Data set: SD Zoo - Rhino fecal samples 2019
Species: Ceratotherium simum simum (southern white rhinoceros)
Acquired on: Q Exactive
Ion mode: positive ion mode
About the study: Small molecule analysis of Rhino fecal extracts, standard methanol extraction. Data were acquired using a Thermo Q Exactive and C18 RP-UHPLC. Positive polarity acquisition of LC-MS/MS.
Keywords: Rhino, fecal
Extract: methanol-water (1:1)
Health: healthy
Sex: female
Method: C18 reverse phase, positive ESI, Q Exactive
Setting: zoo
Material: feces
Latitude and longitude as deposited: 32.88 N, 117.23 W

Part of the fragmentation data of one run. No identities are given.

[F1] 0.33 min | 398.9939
180.9038=9
180.9746=16
198.9853=100
199.9862=9
216.9961=15
240.9960=55
241.9967=8
259.0073=27
301.0175=29
319.0294=5

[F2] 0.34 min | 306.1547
81.0338=11
84.0809=10
112.0505=9
126.0915=11
128.0707=9
130.0865=14
146.0920=12
270.1339=24
288.1446=51
306.1590=100

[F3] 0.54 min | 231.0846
70.0655=10
84.0808=17
84.9594=7
101.0598=7
144.1020=8
165.1441=6
170.1178=9
185.0713=12
212.1656=9
231.0846=100

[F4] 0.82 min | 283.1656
83.0607=14
101.0599=9
183.1127=17
203.0221=10
283.1631=100

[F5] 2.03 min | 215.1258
84.9598=35
85.1014=5
97.9449=6
102.9712=7
157.0263=66
158.9272=14
174.1459=6
176.9385=15
204.9339=11
215.1259=100

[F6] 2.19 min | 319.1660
101.0601=6
180.0012=7
219.1128=22
258.1702=17
319.1657=100

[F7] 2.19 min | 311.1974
72.9865=4
111.0915=5
123.0439=6
127.0319=5
182.8766=5
201.0548=11
211.1441=7
251.0694=6
305.9143=6
311.1953=100

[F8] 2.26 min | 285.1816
66.0941=4
101.0599=15
108.0805=5
112.0760=8
168.1021=7
285.1799=100

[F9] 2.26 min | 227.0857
87.9370=6
90.9768=39
91.9589=8
175.0981=7
209.0765=10
227.0864=100

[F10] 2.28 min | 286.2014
55.0549=10
57.0235=6
84.0808=11
95.0494=11
101.0600=23
109.1014=18
112.0758=27
142.0865=12
268.1909=7
286.2034=100

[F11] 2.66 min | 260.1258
78.9837=4
120.0808=4
209.0767=5
219.0610=15
237.0716=34
241.7237=4
260.1260=100

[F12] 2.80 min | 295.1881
118.9673=4
123.0427=4
237.1099=8
277.0847=6
295.1885=100

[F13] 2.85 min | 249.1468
93.0697=4
95.0858=3
206.8827=3
207.1137=5
249.1461=100

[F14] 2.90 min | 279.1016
107.0488=6
119.0492=20
147.0439=40
223.1120=9
233.0965=7
249.0912=12
251.1068=100
252.1091=10
261.0882=6
279.0978=50

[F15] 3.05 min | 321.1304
101.9100=5
106.9942=5
243.1156=5
261.1229=9
278.1329=5
303.1337=14
321.1319=100

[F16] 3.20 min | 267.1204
107.0492=26
145.0647=9
147.0440=5
166.1229=4
221.0970=12
227.0592=43
245.0698=98
249.0907=8
263.0806=47
267.1204=100

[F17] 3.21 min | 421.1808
125.0961=4
189.1121=4
233.0762=100
234.0802=5
249.0915=3
251.0877=8
355.1689=3
377.1439=2
383.1648=26
401.1751=15

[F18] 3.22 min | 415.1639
209.0484=2
227.0591=29
245.0698=100
246.0727=5
263.0804=55
264.0836=3
415.1635=28

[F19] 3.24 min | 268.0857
107.0493=17
171.0329=6
189.0437=6
209.0491=4
221.0966=7
227.0590=39
245.0697=100
246.0729=6
249.0909=6
263.0804=41

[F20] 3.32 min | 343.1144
63.0092=3
94.1173=3
100.0757=7
202.0548=3
279.1378=4
307.1328=3
324.1818=5
325.1157=14
343.1156=100

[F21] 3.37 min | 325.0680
81.0701=8
93.0698=8
95.0856=9
109.0648=8
123.0802=8
249.0437=14
289.1784=8
299.0959=8
307.1881=9
325.0724=100

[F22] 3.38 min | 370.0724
209.0782=13
231.0330=14
249.0433=48
250.0477=15
295.0959=15
325.0753=83
326.0770=27
343.0864=100
344.0883=30
370.0679=30

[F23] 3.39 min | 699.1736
249.0450=9
267.0544=4
299.0963=4
325.0747=39
343.0855=44
344.0895=4
369.0647=85
370.0674=10
387.0753=100
388.0784=9

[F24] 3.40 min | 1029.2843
87.1163=5
249.0449=6
325.0750=24
343.0854=42
344.0876=5
369.0640=100
370.0683=8
387.0757=88
388.0798=6
492.4903=5

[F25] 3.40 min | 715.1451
339.0317=11
340.0388=10
341.0442=10
349.0165=8
367.0270=29
385.0370=100
386.0372=12
403.0495=12
572.8214=6
683.8151=7

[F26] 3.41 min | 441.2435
144.1020=10
158.9487=7
183.9022=8
188.1275=12
235.1082=7
248.7846=7
334.7125=8
441.2455=100

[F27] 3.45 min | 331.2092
64.0658=4
267.1022=9
295.0966=21
331.2115=100

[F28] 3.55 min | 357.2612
123.0419=12
135.0379=6
167.0701=9
180.7805=7
209.0788=14
281.1255=12
297.1129=6
325.1152=37
353.1326=8
357.2610=100

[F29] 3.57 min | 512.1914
89.0599=5
395.1298=8
396.1304=4
413.1394=11
423.1227=100
424.1279=14
441.1336=25
459.1447=37
460.1474=8
477.1546=9

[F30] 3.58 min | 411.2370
89.1078=5
145.0282=29
147.0441=34
177.0547=100
218.1177=5
235.1446=31
265.1536=18
392.2777=5
393.2812=4
411.2343=17

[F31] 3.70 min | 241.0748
56.9652=7
119.0485=6
147.0434=7
185.0484=24
197.0478=8
203.0592=20
211.0631=9
213.0909=7
223.0603=15
241.0741=100

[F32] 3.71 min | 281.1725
91.0660=3
93.0701=4
160.8554=3
175.0757=3
192.9488=3
241.0749=23
259.0856=42
263.0707=20
277.0959=29
281.1727=100

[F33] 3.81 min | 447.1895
69.0459=7
81.0697=8
136.0621=15
160.0975=13
212.1647=13
230.1752=22
447.1866=100

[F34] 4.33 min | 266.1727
69.9860=7
81.0695=6
107.0856=8
163.9130=7
209.0783=11
211.7723=8
220.1697=10
266.1725=100

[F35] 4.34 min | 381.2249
51.0528=5
123.0419=7
184.9653=8
369.2574=8
381.2242=100

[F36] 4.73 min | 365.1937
50.0304=5
64.0921=7
81.9958=7
108.9801=7
113.1277=7
155.1720=6
241.8771=8
346.2001=8
347.1836=7
365.1941=100

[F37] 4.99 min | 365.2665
66.0255=2
267.8920=2
307.1492=2
365.2673=100

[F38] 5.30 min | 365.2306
53.9922=5
70.0536=4
136.0706=4
209.8293=5
230.1351=5
365.2289=100

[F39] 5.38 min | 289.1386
61.0903=3
90.9768=57
119.0854=6
220.9341=11
226.7555=4
289.1388=100

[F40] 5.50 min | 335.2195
193.9884=7
317.2088=14
335.2195=100

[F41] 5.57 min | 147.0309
64.9277=3
97.0077=4
119.0857=2
122.0193=7
123.9645=16
124.0150=100
142.0255=12
147.0309=4

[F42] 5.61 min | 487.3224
54.0320=5
119.8630=7
123.0416=10
137.0775=6
192.9364=6
487.3264=100

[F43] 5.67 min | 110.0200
67.0546=6
72.9374=3
77.9989=8
79.0544=3
81.0700=5
86.0065=3
87.0042=100
88.0043=3
90.9478=2
96.0094=11

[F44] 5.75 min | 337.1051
210.8246=6
337.1037=100

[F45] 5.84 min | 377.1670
56.9653=25
170.9637=37
188.9740=20
281.1789=19
295.1955=39
299.1898=60
313.2058=16
317.2002=32
359.1561=13
377.1668=100

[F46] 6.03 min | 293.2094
105.0699=2
107.0852=2
109.1012=2
137.0957=2
151.1119=2
179.0663=3
219.1751=2
235.0945=5
275.1992=4
293.2091=100

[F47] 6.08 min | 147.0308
64.9277=4
97.0078=4
105.9538=2
119.0855=3
122.0192=6
123.9644=22
124.0150=100
142.0256=12
147.0310=5

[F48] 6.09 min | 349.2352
58.0006=4
258.7947=4
349.2349=100

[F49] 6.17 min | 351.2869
91.8982=5
99.0751=4
106.1147=4
123.0419=8
179.0679=7
293.1366=11
328.2209=4
351.2876=100

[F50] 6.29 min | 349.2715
138.1183=4
204.1910=5
245.3102=5
280.1691=5
349.2719=100

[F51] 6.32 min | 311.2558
95.0861=5
123.0416=37
137.0572=10
155.9084=6
179.0678=10
181.0837=10
193.0840=8
223.0934=7
237.1102=18
311.2557=100

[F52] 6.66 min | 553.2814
83.0624=5
147.0800=5
183.1337=5
353.3615=6
422.7351=5
463.2784=6
523.2712=19
524.2666=7
543.1409=7
553.2816=100

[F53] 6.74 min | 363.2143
54.0546=3
90.9768=16
112.0633=4
158.9646=8
340.8531=5
363.2145=100

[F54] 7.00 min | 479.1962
95.1135=7
117.1560=5
234.1551=7
259.1544=6
343.2224=100
344.2234=11
414.9378=6

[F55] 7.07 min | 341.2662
123.0415=8
181.0836=5
193.0830=3
209.0797=4
219.2487=3
341.2661=100

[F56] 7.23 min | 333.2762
153.9785=3
183.7857=3
333.2767=100

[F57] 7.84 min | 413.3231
85.9327=5
101.0689=6
123.0419=16
133.1028=7
151.9090=7
152.1498=6
269.9835=7
278.7124=7
343.2870=6
413.3237=100

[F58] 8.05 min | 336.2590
64.9778=54
89.0910=6
91.8700=7
200.9529=13
279.1203=10
319.0539=8
336.2596=100

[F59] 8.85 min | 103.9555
58.0656=8
60.0810=3
62.9295=100
73.8934=2

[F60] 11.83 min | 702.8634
90.9768=50
158.9642=62
226.9517=100
294.9402=4
362.9275=15
430.9131=3

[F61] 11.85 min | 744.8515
64.9779=61
90.9768=7
200.9523=100
226.9524=7
244.0890=5
296.6732=4
336.9268=31
404.9186=5
475.4786=5
596.9684=5
